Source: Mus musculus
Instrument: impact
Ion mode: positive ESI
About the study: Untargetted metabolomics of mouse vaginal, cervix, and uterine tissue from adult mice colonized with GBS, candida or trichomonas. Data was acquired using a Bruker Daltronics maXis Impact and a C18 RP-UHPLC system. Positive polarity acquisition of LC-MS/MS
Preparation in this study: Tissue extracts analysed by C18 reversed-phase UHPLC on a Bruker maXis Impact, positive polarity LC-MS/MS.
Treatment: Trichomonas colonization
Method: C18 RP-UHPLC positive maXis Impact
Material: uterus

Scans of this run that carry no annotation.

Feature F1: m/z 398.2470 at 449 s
mz,intensity
86.0968,4
163.0187,4
184.0767,4
398.2460,100

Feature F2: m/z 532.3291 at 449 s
mz,intensity
102.0917,13
311.2963,100
312.2998,21
408.3453,7
409.3493,3
532.3289,33

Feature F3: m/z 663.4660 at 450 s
mz,intensity
184.0747,23
185.0787,2
204.0288,4
285.3387,2
311.2948,4
341.3098,1
368.3541,2
504.2647,2
532.3332,2
663.4653,100

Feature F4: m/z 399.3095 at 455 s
mz,intensity
125.0000,1
143.0832,2
145.1006,2
157.1021,1
163.0172,1
175.0146,1
184.0762,2
264.2668,1
311.2942,1
337.2005,2
351.2692,5
352.2782,1
379.3004,2
399.3097,100

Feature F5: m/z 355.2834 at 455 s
mz,intensity
124.9979,6
184.0743,15
247.0843,8
303.1829,15
317.1869,5
335.1888,12
355.2831,100

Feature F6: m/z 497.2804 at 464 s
mz,intensity
184.0747,11
371.7620,3
441.2174,25
442.2191,6
497.2796,100

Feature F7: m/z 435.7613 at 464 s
mz,intensity
86.0977,30
163.0158,70
172.9534,23
181.0249,27
184.0739,100
216.9786,21
357.1691,28
375.1898,33
379.2167,28
393.1970,37
397.2243,25
411.2050,44
413.2172,23
415.2383,30

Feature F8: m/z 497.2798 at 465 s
mz,intensity
86.0954,3
124.9991,4
184.0746,21
258.0437,4
264.2646,4
362.2600,13
371.2694,13
371.7655,6
380.2738,4
441.2186,28
442.2281,10
497.2806,100

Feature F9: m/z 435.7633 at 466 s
mz,intensity
86.0951,53
125.0008,55
163.0159,61
184.0759,100
214.2540,32
275.0947,35
331.2144,36
339.2204,32
349.1658,25
365.1696,27
375.1854,46
393.1932,38
397.2245,29
411.2002,26

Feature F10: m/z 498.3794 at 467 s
mz,intensity
180.9599,15
184.0736,28
198.9671,14
216.9789,28
258.0420,27
264.2667,39
265.2704,12
362.2606,59
362.7643,24
371.2666,100
371.7679,59
380.2749,51
380.7716,20
441.2171,29

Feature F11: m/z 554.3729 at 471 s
mz,intensity
104.1022,5
184.0739,26
552.4095,4
554.3724,100

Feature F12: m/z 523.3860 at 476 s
mz,intensity
184.0735,17
216.9806,18
248.1517,10
258.0433,17
264.2709,22
265.2740,10
311.2968,16
362.2617,55
362.7610,23
371.2660,100
371.7689,56
372.2682,14
380.2736,23
380.7738,17

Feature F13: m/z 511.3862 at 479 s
mz,intensity
184.0738,15
198.9682,11
216.9778,15
240.0305,8
248.1472,11
258.0417,21
264.2708,22
362.2617,43
362.7598,28
371.2661,100
371.7690,37
372.2664,11
380.2716,42
380.7724,19

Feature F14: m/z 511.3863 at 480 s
mz,intensity
180.9603,13
184.0750,10
198.9696,9
216.9798,14
258.0431,14
264.2692,32
362.2615,50
362.7627,28
371.2668,100
371.7682,58
372.2694,15
380.2728,34
380.7702,19
381.2748,10

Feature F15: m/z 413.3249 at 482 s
mz,intensity
180.9566,3
184.0751,8
198.9763,3
216.9781,3
264.2704,6
265.2732,4
311.2571,3
311.2937,11
337.1998,4
362.2291,3
362.2581,7
371.2673,5
371.7691,3
413.3244,100

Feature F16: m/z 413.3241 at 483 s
mz,intensity
86.0954,2
184.0754,12
198.9710,2
216.9788,7
239.1442,3
264.2757,7
311.2960,5
339.2253,3
362.2608,9
362.7587,3
369.2148,4
371.2661,8
371.7672,3
413.3244,100

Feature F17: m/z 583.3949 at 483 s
mz,intensity
184.0744,5
243.0551,2
337.2080,3
478.3311,5
504.3501,2
505.3559,3
506.3630,2
583.3926,100

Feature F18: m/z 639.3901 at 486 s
mz,intensity
184.0733,6
372.2808,2
637.3791,13
639.3925,100

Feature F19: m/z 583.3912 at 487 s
mz,intensity
184.0719,12
337.2086,4
437.2147,5
478.3391,6
506.3629,5
519.2592,8
583.3912,100

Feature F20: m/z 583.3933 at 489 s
mz,intensity
558.0154,7
580.3513,6
583.3943,100

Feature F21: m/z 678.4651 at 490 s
mz,intensity
184.0744,100
185.0775,5
371.2599,3
495.4039,6
496.4070,3
675.3430,3
678.4554,37

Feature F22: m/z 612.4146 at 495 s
mz,intensity
184.0753,6
255.2324,6
283.2645,8
506.3583,3
612.4139,100

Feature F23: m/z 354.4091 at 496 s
mz,intensity
86.0973,5
124.9998,22
184.0733,92
185.0769,5
264.2692,52
265.2759,8
354.4099,100

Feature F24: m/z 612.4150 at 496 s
mz,intensity
184.0756,4
255.2308,6
283.2644,8
284.2675,3
612.4121,100

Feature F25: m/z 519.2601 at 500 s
mz,intensity
198.9706,2
216.9779,3
258.0434,2
264.2698,3
362.2594,7
362.7647,3
371.2654,15
371.7669,8
372.2678,2
380.2714,7
380.7690,3
389.2744,2
516.3929,5
519.2608,100

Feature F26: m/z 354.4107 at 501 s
mz,intensity
125.0007,6
184.0734,34
222.9101,3
264.2696,28
265.2717,4
354.4106,100

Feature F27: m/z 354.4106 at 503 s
mz,intensity
86.0963,7
124.9990,9
184.0734,46
185.0796,4
264.2681,23
265.2735,9
354.4098,100

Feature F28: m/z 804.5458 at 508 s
mz,intensity
146.9813,11
184.0736,100
185.0760,6
599.5004,3
621.4815,9
622.4890,3
745.4711,7
746.4800,4
802.5333,13
803.0345,13
804.5447,13

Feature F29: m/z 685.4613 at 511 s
mz,intensity
184.0736,11
317.2086,3
327.2250,2
333.2039,3
337.2671,2
353.2334,3
373.2336,2
389.2229,4
391.2437,4
683.4428,4
685.4615,100

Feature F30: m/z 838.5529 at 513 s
mz,intensity
86.0969,3
184.0737,100
185.0759,7
652.5938,3
653.4748,5
655.4861,17
656.4925,4
776.5959,4
777.4701,4
778.4705,3
779.4793,14
780.4830,6
836.5315,6
838.5535,19

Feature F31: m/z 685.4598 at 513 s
mz,intensity
184.0751,15
297.2454,4
311.2921,4
333.2009,4
353.2296,4
683.4498,7
685.4648,100

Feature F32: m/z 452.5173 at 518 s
mz,intensity
154.9413,3
452.5177,100

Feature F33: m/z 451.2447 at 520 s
mz,intensity
155.0100,5
184.0740,4
198.9660,16
451.2452,100

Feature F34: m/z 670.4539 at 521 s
mz,intensity
157.1211,2
184.0686,3
667.4278,5
670.4521,100

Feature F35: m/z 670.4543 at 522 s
mz,intensity
184.0721,3
667.4117,3
667.4614,1
668.4245,2
670.4536,100

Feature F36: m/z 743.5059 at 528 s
mz,intensity
120.9657,6
135.1180,4
164.0075,5
184.0727,100
185.0750,4
263.2345,3
279.2686,4
601.5160,46
602.5168,14
603.5282,7
605.4924,3
703.4642,20
740.5027,3
743.5027,44

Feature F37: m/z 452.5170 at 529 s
mz,intensity
184.0735,5
452.5171,100

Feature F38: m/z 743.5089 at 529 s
mz,intensity
164.0087,6
184.0731,100
185.0770,4
601.4662,3
601.5144,27
602.5198,12
603.5331,2
605.4871,4
682.4783,2
703.4622,9
740.5218,2
743.4984,32

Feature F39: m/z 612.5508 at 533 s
mz,intensity
227.2005,3
255.1675,3
255.2314,91
256.2337,19
257.2372,4
283.2626,100
284.2651,14
285.2631,3
311.2878,5
610.7321,16
612.5557,35

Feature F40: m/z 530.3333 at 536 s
mz,intensity
527.3878,47
528.3254,30
528.3903,22
530.3334,100

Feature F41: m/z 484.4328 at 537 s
mz,intensity
85.0277,49
144.1012,13
425.3599,13
481.5117,14
482.5174,21
484.4331,100

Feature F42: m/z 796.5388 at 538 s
mz,intensity
146.9818,8
184.0728,100
185.0757,6
613.4733,24
614.4786,13
651.5291,4
652.5336,13
653.5311,5
727.5648,5
737.4661,18
738.4711,10
794.5356,25
795.0323,22
796.5367,24

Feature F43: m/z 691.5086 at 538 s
mz,intensity
175.1303,7
184.0708,17
311.2892,5
353.2279,5
409.2588,8
410.2525,4
447.2755,4
621.4149,5
688.4782,12
688.7836,4
689.1069,4
689.4452,12
689.4889,21
691.5081,100

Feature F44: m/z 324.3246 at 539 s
mz,intensity
72.0451,5
306.3191,14
324.3239,100

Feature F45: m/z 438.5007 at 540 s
mz,intensity
438.5000,100

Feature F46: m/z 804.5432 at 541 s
mz,intensity
86.0961,5
146.9811,26
184.0727,100
185.0753,6
313.2730,3
599.5001,8
600.4973,3
621.4803,35
622.4838,15
623.4890,3
745.4705,30
746.4752,15
747.4713,3
804.5439,46

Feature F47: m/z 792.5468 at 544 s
mz,intensity
146.9806,6
184.0722,100
185.0732,6
341.3000,4
605.5467,7
611.4624,12
612.4618,5
613.4760,9
651.5289,53
652.5297,28
653.5356,6
735.4508,8
736.4479,5
737.4655,8

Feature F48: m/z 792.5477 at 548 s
mz,intensity
146.9816,7
184.0723,100
185.0740,7
341.2994,4
605.5453,6
611.4592,19
612.4600,5
613.4711,8
651.5282,40
652.5334,19
653.5406,4
735.4505,20
736.4576,5
737.4613,7

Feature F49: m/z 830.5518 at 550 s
mz,intensity
86.0959,9
146.9816,24
184.0721,100
185.0748,5
625.5126,6
645.4778,5
647.4943,21
648.4939,11
769.4681,4
771.4868,19
772.4883,9
773.4933,4
828.5428,6
830.5560,25

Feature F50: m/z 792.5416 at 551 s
mz,intensity
146.9810,5
184.0720,100
185.0751,6
451.3699,4
605.5436,6
606.5475,4
611.4610,12
612.4652,5
651.5278,35
652.5334,17
653.5305,6
728.5140,4
735.4481,8
790.5385,4

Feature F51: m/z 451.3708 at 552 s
mz,intensity
228.2658,9
451.3716,100

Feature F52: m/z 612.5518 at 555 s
mz,intensity
184.0716,4
227.1982,5
255.2308,100
256.2350,26
283.2609,98
284.2654,26
311.2916,6
610.0673,4
610.3931,3
612.5496,43

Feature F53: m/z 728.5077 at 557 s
mz,intensity
86.0961,4
146.9807,18
184.0719,100
185.0747,3
523.4686,6
524.4697,2
545.4507,6
546.4490,2
585.5193,3
668.4879,3
669.4372,8
670.4429,3
725.8253,2
728.5009,15

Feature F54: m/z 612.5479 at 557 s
mz,intensity
184.0712,6
227.1983,4
255.2290,91
256.2337,23
283.2607,100
284.2635,16
285.2638,2
311.2904,8
610.3905,3
612.5496,38

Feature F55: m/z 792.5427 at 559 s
mz,intensity
146.9813,13
164.0085,4
184.0720,100
185.0740,11
605.5449,7
611.4552,17
612.4639,6
649.5176,4
651.5259,58
652.5311,27
653.5369,15
735.4517,24
736.4505,10
790.5278,7

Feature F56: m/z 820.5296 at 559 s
mz,intensity
86.0956,5
146.9807,10
184.0719,100
185.0754,7
621.4765,4
637.4688,17
638.4785,7
754.5245,8
761.4632,15
762.4671,6
804.5452,7
806.5513,4
818.5707,6
820.5339,9

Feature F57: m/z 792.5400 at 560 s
mz,intensity
146.9817,10
184.0716,100
185.0755,9
605.5443,8
606.5475,5
611.4559,18
651.5264,50
652.5302,22
653.5402,14
654.5441,6
728.5096,5
735.4489,21
736.4523,8
790.5352,8

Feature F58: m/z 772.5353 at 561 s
mz,intensity
146.9792,2
184.0720,100
185.0738,5
627.5314,2
628.5332,6
769.4600,4
770.4979,3
772.5361,11

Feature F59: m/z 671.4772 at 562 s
mz,intensity
184.0703,11
311.2921,4
335.2152,16
391.2412,7
392.2416,5
561.3713,6
668.4117,4
668.4425,5
668.7673,50
669.0970,52
669.3770,6
669.4448,44
669.7745,8
671.4765,100

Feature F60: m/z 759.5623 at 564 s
mz,intensity
146.9798,2
184.0718,100
185.0746,6
757.5109,24
758.0120,23
759.5585,3

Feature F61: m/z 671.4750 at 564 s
mz,intensity
184.0708,6
333.1985,3
335.2159,11
336.2162,4
391.2408,8
654.0934,4
668.4396,4
668.6982,4
668.7653,47
669.0990,48
669.4412,39
669.7642,15
671.4770,100

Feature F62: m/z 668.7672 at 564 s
mz,intensity
335.2156,23
391.2382,8
665.4169,10
668.7676,100

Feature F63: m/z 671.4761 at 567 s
mz,intensity
184.0722,3
333.2015,1
335.2176,14
336.2191,3
337.2769,2
391.2413,6
654.1082,2
668.4445,3
668.5878,2
668.7683,12
669.0988,12
669.4476,8
669.7707,5
671.4764,100

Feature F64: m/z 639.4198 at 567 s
mz,intensity
184.0726,6
255.2292,19
281.2409,6
283.2582,19
309.2766,14
311.2912,6
637.3875,9
639.4166,100

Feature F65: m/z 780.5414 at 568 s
mz,intensity
86.0954,3
124.9992,2
146.9803,21
184.0714,100
185.0744,5
575.4955,9
576.5006,4
597.4772,15
598.4808,6
721.4679,16
722.4710,7
780.5403,26

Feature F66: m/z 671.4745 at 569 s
mz,intensity
184.0701,2
335.2130,11
336.2233,1
337.2714,2
391.2405,7
392.2464,1
557.3770,1
668.7647,5
669.1028,6
669.4382,7
669.7689,2
671.4762,100

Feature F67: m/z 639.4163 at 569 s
mz,intensity
184.0734,11
255.2286,17
281.2448,12
283.2319,6
283.2581,10
309.2749,16
322.8635,6
639.4133,100

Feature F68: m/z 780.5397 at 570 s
mz,intensity
86.0947,4
146.9802,34
164.9904,3
184.0713,100
185.0747,5
575.4951,11
576.4960,4
597.4762,24
598.4805,10
599.4843,3
721.4666,25
722.4706,10
723.4733,3
780.5400,36

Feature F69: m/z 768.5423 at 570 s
mz,intensity
146.9814,9
184.0714,33
203.1780,6
226.9482,5
267.2635,5
330.2779,5
341.3010,32
342.3043,8
361.2678,4
626.5171,3
627.5256,100
628.5295,47
629.5342,9
721.4707,3

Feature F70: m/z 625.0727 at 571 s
mz,intensity
455.9838,2
475.9857,2
477.9825,4
539.9965,10
558.0096,4
622.0197,100
623.0233,18
625.0708,3

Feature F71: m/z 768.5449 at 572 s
mz,intensity
146.9802,4
184.0715,24
203.1772,6
226.9503,4
330.2748,6
341.3017,36
342.3029,9
395.3122,3
627.5250,100
628.5289,50
629.5314,12
766.1653,5
766.4995,4
766.8267,4

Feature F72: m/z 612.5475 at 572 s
mz,intensity
184.0739,2
227.1994,9
255.2297,100
256.2326,22
283.2599,97
284.2640,22
311.2913,5
327.3295,2
610.0621,28
610.3995,32
610.7330,16
612.5485,38

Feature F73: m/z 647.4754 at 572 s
mz,intensity
184.0737,6
335.2187,13
336.2206,4
391.2404,5
644.3784,4
644.4496,19
644.7512,3
645.4570,33
647.4780,100

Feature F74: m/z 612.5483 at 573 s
mz,intensity
184.0706,3
227.1978,7
255.2291,91
256.2333,17
283.2596,100
284.2655,19
311.2927,7
610.0654,27
610.4007,34
610.7333,19
612.5490,35

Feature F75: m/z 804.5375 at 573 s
mz,intensity
86.0954,8
146.9804,28
184.0712,100
185.0736,4
599.4924,8
601.5059,3
621.4756,40
622.4796,15
623.4872,10
745.4675,26
746.4714,15
747.4808,10
780.5371,4
804.5395,41

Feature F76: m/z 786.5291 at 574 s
mz,intensity
124.9986,2
146.9803,2
164.0070,4
184.0715,100
185.0745,10
627.5273,2
649.5032,5
747.4787,3
783.5562,6
784.5699,4
786.5294,29

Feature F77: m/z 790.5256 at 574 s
mz,intensity
120.9643,13
164.0068,31
184.0709,63
649.5099,33
650.5076,18
651.5212,10
747.4834,21
748.4842,10
786.5258,36
787.0308,100
787.5303,57
788.0322,25
788.5318,11
790.5239,31

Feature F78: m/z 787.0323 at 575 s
mz,intensity
146.9791,2
164.0059,5
184.0714,100
185.0744,10
649.5056,7
650.5072,3
747.4827,3
783.5588,4
784.5701,5
785.4841,2
787.0313,28

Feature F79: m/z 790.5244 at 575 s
mz,intensity
120.9642,11
146.9800,11
164.0063,30
184.0709,61
627.5242,11
649.5064,32
650.5134,15
747.4794,20
786.5294,31
787.0302,100
787.5324,61
788.0336,27
788.5322,11
790.5204,29

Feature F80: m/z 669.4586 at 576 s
mz,intensity
158.9621,2
226.9476,2
227.1233,3
283.2634,3
333.1978,17
335.2194,6
337.2736,3
339.2824,2
389.2240,6
391.2359,4
629.3668,6
669.4602,100

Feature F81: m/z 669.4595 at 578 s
mz,intensity
226.9473,3
311.2943,6
333.1985,15
334.1970,3
335.2057,3
337.2725,2
389.2232,8
390.2354,2
391.2306,2
644.4290,2
650.4191,2
669.4575,100

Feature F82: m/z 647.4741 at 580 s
mz,intensity
335.2161,11
391.2439,7
535.3909,4
537.3749,5
644.0887,29
644.4203,48
644.7544,29
645.0978,10
645.3712,4
645.4527,15
647.4768,100

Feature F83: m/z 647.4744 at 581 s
mz,intensity
184.0696,3
335.2150,13
336.2115,3
391.2394,10
519.3561,3
644.0853,33
644.4216,48
644.7514,34
645.0909,16
645.3587,4
645.4568,8
645.7587,2
645.8875,2
647.4744,100

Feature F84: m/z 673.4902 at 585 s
mz,intensity
184.0696,6
333.1972,3
334.2058,6
335.2145,13
336.2195,4
389.2241,3
670.3538,3
670.4606,33
671.4662,21
673.4896,100

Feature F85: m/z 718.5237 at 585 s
mz,intensity
81.0687,5
184.0704,13
239.2314,6
265.2515,9
282.2764,8
308.2936,6
577.5070,100
578.5096,43
579.5151,8
647.4747,6
648.4680,5
692.7803,5
716.4897,6
716.7863,16

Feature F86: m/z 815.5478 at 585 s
mz,intensity
146.9790,7
164.0049,3
167.9782,3
184.0705,68
185.0734,3
186.0754,3
207.9963,7
637.4649,3
755.4750,3
761.4533,3
780.5248,4
812.5004,15
813.5202,8
815.5462,100

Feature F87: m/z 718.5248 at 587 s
mz,intensity
184.0696,20
239.2323,8
265.2495,7
282.2774,8
308.2902,8
339.2834,11
577.5073,100
578.5118,55
579.5161,12
647.4718,10
692.7864,7
715.4948,7
716.5225,5
716.7941,21

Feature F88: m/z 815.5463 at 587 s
mz,intensity
86.0956,3
146.9781,3
164.0064,3
184.0704,48
185.0738,5
207.9956,4
329.2323,2
637.4795,2
721.4523,2
755.4889,3
780.5295,2
812.5011,12
813.5070,9
815.5467,100

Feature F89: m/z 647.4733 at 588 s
mz,intensity
313.2389,1
313.2695,2
335.2137,11
336.2189,3
391.2387,9
392.2412,2
507.3544,1
533.3759,1
644.0853,3
644.4240,4
644.7546,2
645.4538,1
647.4744,100

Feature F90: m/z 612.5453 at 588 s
mz,intensity
227.1971,9
255.2290,92
256.2325,16
257.2329,2
283.2046,3
283.2584,100
284.2620,24
285.2686,2
311.2881,5
312.2885,2
609.7209,3
612.5457,30

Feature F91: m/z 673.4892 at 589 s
mz,intensity
184.0696,1
265.9592,1
335.1645,1
335.2145,14
336.2186,2
339.2816,3
340.2926,1
391.2376,6
392.2445,1
533.3735,1
559.3890,1
670.4767,1
671.4697,2
673.4895,100
